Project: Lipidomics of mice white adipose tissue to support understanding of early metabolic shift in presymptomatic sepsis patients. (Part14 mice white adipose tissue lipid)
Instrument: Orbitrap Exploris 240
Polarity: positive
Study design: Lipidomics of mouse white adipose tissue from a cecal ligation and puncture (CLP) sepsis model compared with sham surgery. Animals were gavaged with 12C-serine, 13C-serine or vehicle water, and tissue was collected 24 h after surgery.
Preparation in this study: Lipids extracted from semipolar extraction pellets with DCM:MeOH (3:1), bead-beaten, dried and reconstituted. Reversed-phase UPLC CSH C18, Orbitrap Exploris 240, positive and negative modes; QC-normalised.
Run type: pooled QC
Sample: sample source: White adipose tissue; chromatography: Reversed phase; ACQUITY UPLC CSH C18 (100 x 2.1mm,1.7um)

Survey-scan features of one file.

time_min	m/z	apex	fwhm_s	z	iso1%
10.25	650.572	2.5e6	7	1	41
10.25	573.488	2.2e6	9	1	48
10.25	708.512	1.9e6	12	1	49
10.25	686.572	8.7e5	8	1	58
10.25	675.451	7.3e5	8	1	51
10.26	1086.250	2.9e6	9	1	101
10.26	1106.260	1.1e6	9	-	-
10.26	311.258	8.8e5	9	1	27
10.26	1066.134	8.4e5	11	1	97
10.27	632.457	6.5e5	9	-	-
10.28	1073.235	8.4e6	8	-	-
10.28	1075.232	4.9e6	7	1	60
10.28	1071.218	1.3e6	6	-	-
10.28	337.274	1.2e6	9	1	26
10.28	722.528	1.0e6	13	-	-
10.28	1070.220	9.2e5	7	-	-
10.28	1151.303	7.2e5	12	1	66
10.29	728.229	6.4e6	8	1	67
10.33	802.285	3.4e6	6	1	71
10.33	1134.198	1.3e6	5	1	81
10.33	956.282	1.1e6	6	-	-
10.33	604.494	8.7e5	6	-	-
10.33	1148.306	6.9e5	7	-	-
10.33	1147.218	6.7e5	3	1	84
10.34	1104.171	6.7e6	8	1	102
10.34	954.280	1.4e6	8	-	-
10.34	1149.305	9.8e5	8	-	-
10.34	802.163	9.4e5	4	-	-
10.34	867.247	6.9e5	3	-	-
10.34	932.205	6.9e5	3	-	-
10.36	876.267	3.9e6	8	1	84
10.36	890.283	1.9e6	7	1	90
10.36	858.148	1.5e6	6	-	-
10.36	816.300	1.0e6	5	1	72
10.37	1160.232	5.8e6	8	1	88
10.37	982.314	3.2e6	10	1	78
10.37	654.510	1.6e6	6	1	46
10.37	841.171	1.4e6	4	-	-
10.37	894.295	1.3e6	3	-	-
10.38	855.150	4.2e6	6	1	83
